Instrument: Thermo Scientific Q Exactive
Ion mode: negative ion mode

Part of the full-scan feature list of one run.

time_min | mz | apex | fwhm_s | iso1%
10.17 | 131.035 | 5.4e4 | 28 | -
10.19 | 130.065 | 2.8e5 | 6 | -
10.19 | 147.946 | 2.7e5 | 99 | -
10.19 | 74.024 | 1.5e5 | 39 | -
10.19 | 149.944 | 1.4e5 | 29 | -
10.19 | 228.064 | 1.2e5 | 18 | -
10.19 | 212.835 | 1.2e5 | 22 | -
10.19 | 130.281 | 6.7e4 | 14 | -
10.19 | 105.955 | 5.3e4 | 23 | -
10.19 | 130.124 | 5.1e4 | 15 | -
10.19 | 110.036 | 5.0e4 | 44 | -
10.19 | 169.070 | 5.0e4 | 17 | -
10.19 | 304.025 | 4.8e4 | 32 | -
10.19 | 270.082 | 4.6e4 | 6 | -
10.19 | 344.174 | 4.5e4 | 12 | -
10.21 | 130.070 | 2.5e5 | 4 | -
10.21 | 77.015 | 2.5e5 | 27 | -
10.21 | 148.906 | 1.4e5 | 14 | -
10.21 | 131.071 | 6.6e4 | 105 | -
10.21 | 354.102 | 5.9e4 | 27 | -
10.21 | 135.956 | 5.6e4 | 26 | -
10.21 | 130.052 | 5.3e4 | 15 | -
10.21 | 112.015 | 3.9e4 | 42 | -
10.24 | 146.908 | 3.1e5 | 55 | -
10.24 | 153.922 | 7.0e4 | 23 | -
10.24 | 217.105 | 4.6e4 | 13 | -
10.24 | 180.926 | 4.6e4 | 11 | -
10.24 | 168.914 | 3.9e4 | 17 | -
10.26 | 118.969 | 8.4e4 | 31 | -
10.26 | 100.004 | 6.9e4 | 150 | -
10.26 | 145.050 | 6.8e4 | 21 | -
10.26 | 96.009 | 6.1e4 | 144 | -
10.26 | 198.052 | 4.6e4 | 21 | -
10.26 | 123.020 | 4.2e4 | 21 | -
10.28 | 128.072 | 3.0e5 | 52 | -
10.28 | 121.944 | 2.1e5 | 200 | -
10.28 | 90.971 | 1.5e5 | 80 | -
10.31 | 108.937 | 6.0e4 | 28 | -
10.31 | 204.970 | 5.7e4 | 83 | -
10.31 | 216.902 | 4.7e4 | 19 | -
10.31 | 108.045 | 4.5e4 | 37 | -
10.31 | 99.020 | 4.0e4 | 106 | -
10.31 | 113.036 | 3.9e4 | 27 | -
10.33 | 167.071 | 4.6e4 | 17 | -
10.35 | 286.079 | 7.0e4 | 14 | -
10.35 | 246.981 | 4.7e4 | 80 | -
10.35 | 377.106 | 3.9e4 | 10 | -
10.38 | 199.055 | 3.1e5 | 24 | -
10.38 | 100.040 | 1.5e5 | 24 | -
10.38 | 244.032 | 1.1e5 | 14 | -
10.38 | 158.939 | 9.3e4 | 16 | -
10.38 | 301.120 | 7.3e4 | 14 | -
10.38 | 207.999 | 4.8e4 | 42 | -
10.38 | 239.978 | 4.1e4 | 30 | -
10.40 | 206.002 | 1.5e5 | 42 | -
10.40 | 222.012 | 1.3e5 | 30 | -
10.40 | 140.964 | 7.8e4 | 10 | -
10.40 | 270.039 | 5.3e4 | 38 | -
10.42 | 175.984 | 2.8e5 | 42 | -
10.42 | 306.033 | 1.7e5 | 13 | -
10.42 | 149.043 | 1.6e5 | 20 | -
10.42 | 264.022 | 1.2e5 | 32 | -
10.42 | 290.055 | 1.0e5 | 33 | -
10.42 | 188.036 | 9.2e4 | 29 | -
10.42 | 141.071 | 8.7e4 | 9 | -
10.42 | 151.061 | 5.3e4 | 16 | -
10.42 | 122.025 | 5.2e4 | 11 | -
10.42 | 157.872 | 4.7e4 | 11 | -
10.42 | 232.026 | 3.9e4 | 33 | -
10.45 | 101.061 | 3.0e5 | 196 | -
10.45 | 319.077 | 8.8e4 | 25 | -
10.45 | 312.050 | 4.4e4 | 14 | -
10.47 | 148.101 | 2.4e5 | 13 | -
10.50 | 147.986 | 2.2e5 | 12 | -
10.50 | 123.989 | 1.1e5 | 55 | -
10.57 | 332.145 | 3.2e5 | 26 | 10
10.59 | 233.021 | 1.5e5 | 41 | -
10.59 | 181.009 | 1.4e5 | 56 | -
10.59 | 101.981 | 6.5e4 | 85 | -
10.64 | 77.015 | 1.1e5 | 6 | -
10.74 | 346.026 | 4.8e4 | 45 | -
10.74 | 135.895 | 4.3e4 | 45 | -
10.86 | 140.963 | 1.1e5 | 19 | -
10.91 | 130.041 | 8.8e4 | 22 | -
10.93 | 256.996 | 1.4e5 | 45 | -
10.93 | 219.977 | 4.8e4 | 29 | -
10.96 | 141.070 | 1.1e5 | 25 | -
10.96 | 381.009 | 4.3e4 | 28 | -
10.98 | 240.964 | 5.7e4 | 41 | -
11.01 | 143.991 | 1.2e5 | 83 | -
11.01 | 157.872 | 3.9e4 | 49 | -
11.06 | 124.984 | 6.8e4 | 82 | -
11.06 | 216.902 | 5.4e4 | 16 | -
11.08 | 211.883 | 4.6e4 | 71 | -
11.13 | 179.989 | 3.3e5 | 6 | 10
11.13 | 140.963 | 1.1e5 | 7 | -
11.13 | 284.052 | 1.0e5 | 41 | -
11.13 | 360.038 | 7.4e4 | 26 | -
11.15 | 238.025 | 3.4e5 | 20 | 10
11.15 | 130.040 | 8.8e4 | 7 | -
